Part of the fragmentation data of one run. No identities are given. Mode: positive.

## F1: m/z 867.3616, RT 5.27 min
453.162 999
437.201 267
454.169 252
327.837 204
209.108 193
299.047 182
428.743 178
700.820 163
396.866 160
647.183 160
226.910 152
281.076 152
339.896 152
577.808 152
629.102 149
671.117 149
135.002 137
449.290 130
447.044 126
508.261 126
642.755 126
788.931 119

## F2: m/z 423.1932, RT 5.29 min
423.196 999
255.784 128
204.995 123
343.111 111
154.088 109
296.187 106
400.037 106
113.061 104
121.084 104
284.893 104
406.452 102
290.101 94
123.026 90
314.875 90
328.951 87
187.091 85
311.170 85
228.114 77
157.097 75
355.190 73
400.818 53
329.092 44

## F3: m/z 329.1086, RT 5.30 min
301.075 999
297.205 466
196.909 440
254.085 440
221.063 423
167.002 415
250.181 372
287.085 372
173.061 356
174.086 356
269.097 339
199.121 330
311.188 322
209.044 313
237.067 313
182.091 296
182.960 296
222.067 296
231.906 296
264.915 288
102.100 271
192.087 271

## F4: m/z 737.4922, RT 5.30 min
737.499 999
159.934 130
553.478 115
437.042 111
600.114 104
648.551 102
293.866 100
437.195 100
229.925 98
323.237 96
324.139 91
399.464 89
398.033 85
623.931 85
504.825 82
263.827 80
666.310 80
493.703 78
611.234 76
259.936 72
423.230 72
243.163 70

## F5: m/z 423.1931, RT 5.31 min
423.193 999
164.107 218
222.958 190
347.219 190
234.989 168
393.231 161
260.142 158
248.296 154
201.016 150
406.360 150
121.027 147
217.145 147
318.871 147
198.106 143
295.180 140
320.099 140
419.317 140
104.918 132
202.067 132
112.997 129
360.246 125
420.275 125

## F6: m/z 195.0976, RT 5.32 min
121.027 999
167.075 537
93.039 415
143.967 386
193.151 368
115.010 358
151.062 358
97.069 349
134.852 349
149.062 320
149.079 302
122.041 283
113.986 57

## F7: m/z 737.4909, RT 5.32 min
737.500 999
225.100 99
446.842 95
154.865 85
552.631 85
291.860 80
225.877 77
429.292 76
623.027 72
303.116 68
589.146 68
324.135 65
734.744 65
253.108 61
437.188 61
331.002 58
550.780 58
401.815 57
429.148 57
430.233 55
531.423 55
700.736 54

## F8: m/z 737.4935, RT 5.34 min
737.500 999
423.870 69
260.145 66
430.972 65
602.526 65
604.565 63
473.170 61
549.794 61
565.128 60
660.896 60
126.982 58
385.736 58
472.149 58
601.778 57
308.857 55
483.483 55
619.063 55
494.561 54
545.737 54
588.687 54
700.551 54
297.164 52

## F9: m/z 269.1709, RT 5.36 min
149.134 999
167.139 749
109.103 624
135.079 610
139.070 595
107.086 551
151.149 514
128.061 470
257.015 448
117.068 433
163.144 419
95.087 411
150.915 404
152.153 397
60.053 389
155.001 389
115.840 375
140.108 375
148.068 367
112.096 345
93.874 330
105.068 330

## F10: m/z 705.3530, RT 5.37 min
437.195 999
438.197 320
509.326 135
273.108 133
612.987 133
385.013 123
349.132 119
258.952 114
398.872 112
406.488 110
347.728 107
436.905 105
581.585 105
206.142 103
410.822 101
222.934 94
325.003 91
484.985 91
303.123 89
439.212 89
440.499 89
123.123 87

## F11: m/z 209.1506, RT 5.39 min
179.106 999
209.153 576
119.086 437
134.977 340
164.084 326
194.900 326
72.951 319
194.092 312
121.104 298
137.052 284
193.124 278
149.063 270
133.102 264
194.125 264
86.104 243
123.043 243
71.974 229
168.990 222
123.074 208
78.897 187
163.147 146
146.994 62

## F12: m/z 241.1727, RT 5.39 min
171.105 999
156.083 792
189.078 740
167.034 577
139.943 534
109.054 448
142.065 422
184.084 422
196.111 405
168.095 388
188.138 388
171.101 370
232.913 370
157.089 353
191.054 327
219.987 319
186.914 310
153.128 293
172.109 293
213.151 293
233.104 250
81.067 224

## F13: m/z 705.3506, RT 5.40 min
437.191 999
438.195 890
357.904 375
433.136 364
439.196 310
98.975 288
119.008 255
352.140 228
465.907 228
251.174 223
290.209 223
303.112 217
503.150 217
669.721 217
438.829 212
331.096 206
459.157 206
363.142 201
182.121 195
405.786 195
411.326 195
241.066 190

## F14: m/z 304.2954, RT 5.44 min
212.237 999
213.241 429
304.291 352
91.052 211
145.087 185
178.890 178
143.087 171
184.089 164
214.064 149
278.174 149
237.090 142
175.067 138
206.148 138
215.979 134
131.026 131
190.084 131
284.084 131
243.132 127
286.886 124
302.279 113
194.001 109
176.889 98

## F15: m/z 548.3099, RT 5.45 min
219.172 999
220.170 124
203.144 115
437.197 115
308.098 98
154.145 96
440.097 87
159.069 85
188.122 84
351.330 80
413.274 80
165.174 77
300.899 77
55.050 75
102.092 71
115.958 71
313.132 70
221.183 68
175.138 66
202.084 66
166.941 65
415.158 65

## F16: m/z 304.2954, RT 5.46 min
212.235 999
91.054 831
304.294 423
157.982 306
174.131 296
91.089 285
160.123 265
208.906 245
128.896 240
212.756 240
124.083 209
213.244 204
250.874 194
302.278 189
157.904 178
210.870 173
105.070 168
109.030 158
117.068 153
275.155 148
287.095 148
212.266 127

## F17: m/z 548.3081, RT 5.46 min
219.174 999
220.178 421
203.144 240
436.976 203
92.060 189
162.106 189
56.890 182
330.154 182
121.104 174
354.857 167
240.187 160
274.159 160
131.045 156
155.982 156
317.210 156
390.265 153
281.922 149
135.120 145
368.946 145
545.370 145
115.964 142
407.340 138

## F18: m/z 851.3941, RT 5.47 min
437.185 999
438.189 794
808.003 487
391.339 435
287.294 401
578.709 384
439.176 376
610.689 359
401.883 350
415.105 350
655.825 350
808.986 341
537.414 324
642.660 324
715.769 316
337.874 307
387.858 299
664.376 299
465.113 282
765.951 265
297.944 256
383.847 256

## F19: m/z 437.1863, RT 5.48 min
303.121 999
282.898 573
273.971 564
197.921 518
340.205 518
234.063 481
355.870 463
188.146 444
270.906 435
169.101 426
228.121 426
360.855 416
77.098 407
334.964 407
190.925 398
285.837 398
326.163 398
184.125 388
207.132 388
394.824 379
158.931 361
230.964 351

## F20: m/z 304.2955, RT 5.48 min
212.234 999
304.296 659
49.960 384
91.054 371
189.142 340
91.089 320
224.074 301
225.913 301
201.915 295
213.241 295
132.890 250
283.203 230
265.076 224
148.985 211
152.076 186
140.072 173
121.025 166
302.292 166
302.188 128
171.079 102
91.858 90
209.776 83

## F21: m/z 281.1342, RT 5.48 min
133.067 999
105.068 500
239.881 429
149.018 423
239.099 359
193.957 352
59.905 320
103.060 269
246.115 269
48.986 263
115.010 250
198.047 243
99.971 224
150.153 224
194.012 205
203.014 166
226.105 70

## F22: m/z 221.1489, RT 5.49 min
139.075 999
103.064 589
70.073 579
137.059 568
113.084 558
129.070 463
123.114 452
150.974 452
162.979 452
115.004 431
149.058 431
207.026 421
115.056 400
191.001 347
133.069 337
99.890 294
151.018 252
209.005 231
141.944 179
163.111 168

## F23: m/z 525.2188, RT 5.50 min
525.226 999
164.089 317
505.211 300
173.006 273
245.172 262
315.189 262
329.132 257
249.181 246
144.053 240
173.087 240
217.153 235
506.231 224
384.846 207
490.187 202
445.199 191
491.208 191
321.147 186
325.161 175
472.452 175
394.361 169
471.444 169
474.210 169

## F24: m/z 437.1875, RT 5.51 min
437.194 999
245.138 513
215.134 486
105.074 477
339.174 450
342.853 441
368.147 441
214.064 423
148.060 405
215.102 405
133.067 396
284.027 396
184.087 378
207.058 378
275.101 378
303.117 369
323.122 369
350.122 369
251.051 360
260.126 360
307.153 351
181.983 342

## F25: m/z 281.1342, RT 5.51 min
133.062 999
208.958 599
143.087 566
208.107 544
105.073 533
135.074 533
186.096 522
133.032 511
107.091 466
147.084 466
75.028 455
60.985 411
134.070 411
167.093 411
207.066 389
237.087 389
171.115 377
202.113 377
245.113 366
121.025 333
106.899 322
136.992 322

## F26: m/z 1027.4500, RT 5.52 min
525.224 999
526.227 354
543.236 245
527.229 82
544.238 61
505.215 48
545.232 33
321.147 24
506.220 23
339.158 18
461.164 17
743.841 17
763.342 15
381.167 15
502.204 15
237.131 14
303.138 12
525.992 12
1024.918 12
528.229 12
773.837 11
1024.433 11

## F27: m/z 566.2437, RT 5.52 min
525.223 999
526.227 725
543.229 366
505.217 317
544.239 128
506.223 123
527.230 102
183.038 53
525.482 51
275.142 49
563.363 46
490.191 44
121.064 42
227.095 41
172.088 38
273.136 38
507.210 38
171.084 37
198.100 37
135.081 36
147.075 36
265.164 36

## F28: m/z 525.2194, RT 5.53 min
505.212 999
525.224 945
506.226 839
263.132 535
275.142 419
171.078 410
245.194 410
400.216 401
230.094 392
264.138 392
439.735 392
86.080 384
179.082 384
241.178 357
341.351 357
504.910 348
504.611 339
147.081 330
249.131 330
297.113 321
491.198 321
490.193 312

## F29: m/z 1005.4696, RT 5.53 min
339.158 999
321.147 743
399.177 551
293.152 416
381.169 329
311.164 296
465.224 292
263.143 284
340.160 267
483.236 251
303.136 231
275.142 221
213.126 197
400.183 195
223.110 175
253.156 175
279.136 174
322.150 162
281.151 161
357.168 156
253.117 155
237.126 150

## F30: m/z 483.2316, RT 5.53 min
161.086 999
321.144 873
339.161 732
169.065 669
223.109 645
206.071 629
251.144 614
171.081 606
213.123 590
210.100 582
237.123 574
121.063 543
143.090 503
109.067 496
151.069 488
137.061 456
239.138 440
115.057 433
293.168 433
173.102 425
265.159 425
116.984 417

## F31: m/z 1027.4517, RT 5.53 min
525.225 999
526.226 362
543.236 277
544.237 103
527.227 100
505.214 49
502.713 34
506.220 31
545.237 25
744.807 20
503.234 19
1025.462 17
339.158 17
753.346 17
525.528 16
543.299 16
567.253 16
321.136 16
265.160 15
525.461 14
523.227 14
420.063 14

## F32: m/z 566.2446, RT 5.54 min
525.221 999
526.224 372
543.231 249
505.217 171
506.216 127
544.234 71
191.046 62
315.086 59
339.152 55
563.384 55
491.198 52
527.233 51
246.099 45
251.092 45
399.150 45
507.227 42
258.094 40
217.059 39
327.091 39
193.217 39
280.152 39
158.032 38

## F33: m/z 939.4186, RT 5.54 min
437.191 999
438.197 466
435.178 217
436.168 118
151.069 99
377.219 97
486.687 90
253.114 87
267.109 87
433.330 80
431.178 76
297.075 75
439.204 75
442.180 75
276.235 73
353.119 71
277.123 70
485.239 68
497.185 68
120.083 66
434.246 66
528.266 66

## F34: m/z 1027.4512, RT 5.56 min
525.222 999
526.227 270
543.232 265
807.007 145
139.917 134
897.338 126
882.896 123
930.564 123
441.071 117
115.031 115
244.086 115
505.219 115
563.847 115
256.109 112
399.173 112
754.294 112
419.170 106
544.226 106
312.836 104
412.186 104
564.107 104
173.053 98

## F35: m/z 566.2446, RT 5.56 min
525.223 999
526.233 505
505.224 471
543.238 350
544.237 268
563.367 264
506.229 260
563.397 200
564.362 192
368.005 181
353.156 162
202.987 155
400.829 155
527.233 155
185.011 151
422.281 151
495.783 151
544.143 151
338.957 143
490.217 143
509.554 140
306.901 136

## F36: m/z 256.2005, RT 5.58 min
171.101 999
184.109 505
170.095 299
156.077 272
119.088 214
127.063 210
172.074 202
197.974 198
90.024 194
147.924 187
158.092 187
171.136 187
118.074 179
134.859 175
146.107 175
185.115 175
129.073 167
132.904 159
156.965 159
163.974 155
117.959 152
172.106 152

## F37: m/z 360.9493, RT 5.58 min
273.994 999
345.931 577
343.935 501
360.952 415
308.970 283
283.264 266
347.928 264
198.974 259
275.988 237
344.923 208
102.093 198
200.969 195
358.954 186
275.001 173
276.994 161
102.049 147
252.979 147
286.218 147
132.989 134
166.017 132
131.960 127
133.069 122

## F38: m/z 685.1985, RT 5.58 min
354.095 999
356.091 248
355.097 216
299.042 94
251.915 86
60.080 82
289.169 82
353.142 82
372.107 80
425.814 78
297.023 77
354.032 77
405.165 77
437.179 77
353.287 75
58.002 74
287.989 74
331.773 74
146.069 72
79.062 70
353.976 70
297.985 69

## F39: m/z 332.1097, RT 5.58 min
154.015 999
213.079 327
156.017 324
123.044 318
212.065 311
143.094 277
155.014 184
201.041 184
196.088 174
202.920 174
119.064 171
260.096 171
184.071 162
105.051 156
219.023 156
219.052 149
252.108 146
158.926 143
166.068 143
278.048 143
153.072 137
156.081 137

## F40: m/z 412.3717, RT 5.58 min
255.230 999
313.291 285
312.875 276
283.271 262
138.974 249
312.286 239
123.117 235
239.148 230
102.090 216
229.131 207
410.317 203
119.086 198
305.042 198
133.062 193
184.130 193
272.259 193
120.089 189
157.095 189
196.111 189
237.084 184
240.060 180
200.162 175

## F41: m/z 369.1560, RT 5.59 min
119.087 999
147.110 507
258.936 476
151.037 428
157.102 404
312.921 396
143.080 389
174.885 389
185.133 389
199.990 389
253.913 389
285.169 389
304.094 373
142.079 365
203.025 357
210.930 357
107.087 333
145.098 333
265.138 333
205.006 325
268.073 325
127.139 309

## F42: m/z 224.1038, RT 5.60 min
209.082 999
224.106 807
180.080 334
181.087 307
208.072 231
180.007 117
133.039 115
222.090 115
152.062 113
170.062 111
177.055 100
197.112 100
165.062 98
222.117 98
154.870 96
179.067 94
195.114 92
196.080 92
172.153 90
194.087 88
116.980 86
142.072 86

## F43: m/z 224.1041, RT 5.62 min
224.107 999
209.083 996
180.080 678
208.075 439
181.086 139
210.085 91
222.090 87
207.067 85
182.087 67
178.061 58
183.069 58
186.025 52
47.076 49
193.081 49
142.813 47
163.088 43
149.021 42
135.125 41
139.178 41
184.963 41
109.990 41
166.059 41

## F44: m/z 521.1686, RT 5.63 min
298.074 999
316.086 514
280.062 478
254.083 346
299.075 318
268.059 314
250.052 310
286.076 307
312.054 263
317.093 263
178.014 259
203.192 255
249.115 223
269.055 219
281.055 215
299.037 215
322.082 215
295.201 211
163.007 207
464.211 203
257.075 191
207.106 187

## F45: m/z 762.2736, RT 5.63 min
280.061 999
298.076 665
316.087 432
521.178 323
286.074 274
437.198 252
281.067 248
522.148 248
149.106 233
213.058 229
285.118 199
236.074 195
271.210 195
267.014 188
272.099 184
282.062 184
224.114 180
356.117 180
364.113 180
254.103 176
317.088 173
299.081 169

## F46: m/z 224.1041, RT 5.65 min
224.106 999
209.085 852
208.075 370
180.080 358
210.085 245
181.084 183
80.074 155
222.082 121
104.021 116
116.969 110
208.947 110
161.102 107
182.088 107
200.064 107
161.129 104
170.083 104
157.087 102
124.023 99
171.071 99
204.090 99
151.116 96
155.063 96

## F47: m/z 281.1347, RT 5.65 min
133.063 999
162.076 281
135.044 234
265.193 234
149.019 219
105.066 213
196.106 213
211.035 213
250.061 213
99.014 203
198.114 198
221.134 198
266.982 161
209.079 130
167.084 99
230.187 88

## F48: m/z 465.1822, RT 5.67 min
465.188 999
105.072 465
157.999 427
263.134 397
121.088 389
325.244 359
463.288 351
225.046 336
253.133 320
406.224 313
272.960 305
307.903 305
286.916 297
311.188 290
223.062 275
212.942 252
437.076 252
300.920 229
224.199 191
331.121 183
229.925 145
446.548 145

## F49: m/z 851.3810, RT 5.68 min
437.193 999
135.000 547
339.409 505
153.997 463
373.159 463
336.109 442
420.822 442
713.704 442
303.120 431
548.838 431
627.127 431
508.221 410
474.852 400
221.087 389
659.680 389
438.208 379
175.093 368
175.992 368
577.799 368
344.078 358
559.150 358
226.943 347

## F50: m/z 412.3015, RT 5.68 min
133.064 999
282.135 229
105.082 193
105.066 189
123.116 178
202.107 178
172.940 171
327.163 171
327.257 171
341.274 171
150.019 167
314.211 167
323.219 164
337.099 160
228.939 156
244.948 156
169.080 153
356.159 153
123.134 149
107.079 138
233.105 138
341.314 138

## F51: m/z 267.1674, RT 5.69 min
98.984 999
56.919 116
138.124 114
207.089 105
222.118 95
171.105 88
54.027 80
123.079 75
184.117 75
185.969 75
201.835 73
100.987 71
116.963 67
54.948 63
239.114 62
182.833 60
135.111 58
229.002 56
45.911 50
100.910 47
225.142 47

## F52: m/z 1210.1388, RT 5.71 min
289.151 999
158.969 406
217.931 333
640.053 316
747.934 316
857.288 316
920.193 310
289.193 305
397.886 299
146.992 293
190.999 271
288.195 254
46.019 248
772.265 248
901.111 248
976.766 248
307.164 237
287.166 231
329.244 231
943.996 220
234.096 215
922.006 215

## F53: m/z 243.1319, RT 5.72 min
224.105 999
172.974 488
241.174 472
193.081 464
133.030 433
197.113 433
133.064 425
158.094 393
209.082 385
111.011 378
180.079 378
198.019 362
204.047 362
171.102 330
107.898 315
177.108 315
220.921 315
119.969 291
189.024 283
170.962 268
122.977 260
183.105 260

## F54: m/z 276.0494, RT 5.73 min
154.017 999
212.071 935
114.007 591
123.044 591
121.986 580
171.100 559
196.147 559
236.172 559
61.887 537
188.138 537
122.109 516
95.042 505
170.081 505
184.116 483
216.936 462
274.168 462
156.014 451
158.097 440
176.024 440
133.954 430
160.983 430
172.022 430

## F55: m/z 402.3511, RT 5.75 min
283.263 999
184.114 227
298.328 227
244.011 222
285.263 209
185.082 201
171.097 196
394.799 196
197.882 192
249.196 192
221.916 183
241.125 179
87.879 175
342.974 175
214.125 170
295.985 170
160.917 161
172.009 161
216.145 153
286.185 153
319.106 153
229.041 148

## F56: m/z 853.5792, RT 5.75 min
853.591 999
808.018 496
133.987 429
289.164 400
529.918 400
300.899 392
380.426 355
808.987 355
327.232 340
335.040 326
226.122 311
332.190 303
493.848 303
582.002 303
612.888 303
336.839 296
225.094 289
839.824 289
530.725 274
691.043 274
296.842 266
364.972 266

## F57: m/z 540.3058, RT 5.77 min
305.059 999
235.074 965
269.059 722
236.082 596
237.090 596
509.280 529
277.068 520
323.085 504
238.106 479
485.020 479
276.051 453
208.033 445
377.281 437
223.062 420
214.128 411
221.060 411
180.074 403
511.277 403
187.148 386
449.936 386
268.060 378
427.743 378

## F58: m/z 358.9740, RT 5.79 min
116.052 999
123.118 467
188.045 318
229.970 313
328.944 313
116.074 296
189.029 280
269.927 269
102.090 263
140.981 263
225.856 258
283.273 258
156.908 252
317.139 252
210.948 230
107.962 225
118.052 225
240.952 225
169.956 220
198.978 220
239.053 220
357.351 220

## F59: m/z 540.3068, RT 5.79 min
235.075 999
207.080 950
307.085 950
236.081 833
269.063 721
305.064 721
323.058 631
263.052 527
540.313 527
268.057 506
277.061 500
511.266 486
249.040 458
306.063 416
450.878 416
307.114 395
109.104 381
223.058 375
510.267 375
197.988 354
209.093 340
451.496 340

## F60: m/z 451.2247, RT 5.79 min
451.226 999
238.087 220
383.897 209
176.228 205
251.957 190
449.269 186
145.017 182
147.985 171
211.127 167
213.986 163
313.298 160
367.067 160
266.829 156
338.866 156
135.046 148
334.200 148
383.281 148
107.968 140
114.098 140
81.066 129
289.027 122
326.818 122

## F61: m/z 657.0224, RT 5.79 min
358.979 999
116.054 469
360.979 387
229.968 368
231.966 336
359.985 257
361.977 241
239.973 178
208.105 162
150.021 159
229.789 155
363.986 152
241.964 143
206.142 140
343.299 140
105.006 130
394.230 130
593.726 130
369.144 127
471.838 127
128.869 124
249.967 124

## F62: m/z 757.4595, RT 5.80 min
371.857 999
315.854 908
241.067 854
65.999 799
271.152 781
447.057 781
337.110 763
555.273 763
746.259 763
360.972 726
362.926 726
559.347 708
267.103 690
710.056 672
745.367 672
171.058 654
235.154 636
652.979 636
506.742 618
666.691 618
435.218 600
621.612 600

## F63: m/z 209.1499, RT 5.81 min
209.150 999
179.104 917
193.121 721
194.131 579
133.099 548
105.067 458
63.944 443
153.084 406
167.111 406
161.094 398
154.098 383
157.097 353
93.067 346
103.887 346
119.087 346
164.076 338
165.126 338
97.118 330
181.107 330
136.092 323
135.081 315
95.085 308

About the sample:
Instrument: maXis
Study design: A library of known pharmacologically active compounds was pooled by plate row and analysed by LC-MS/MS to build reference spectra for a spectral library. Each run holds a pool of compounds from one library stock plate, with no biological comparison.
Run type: standard
Extract: methanol
Dose: 10 µM
Dataset: NIH Pharmacologically Active Library
Accession: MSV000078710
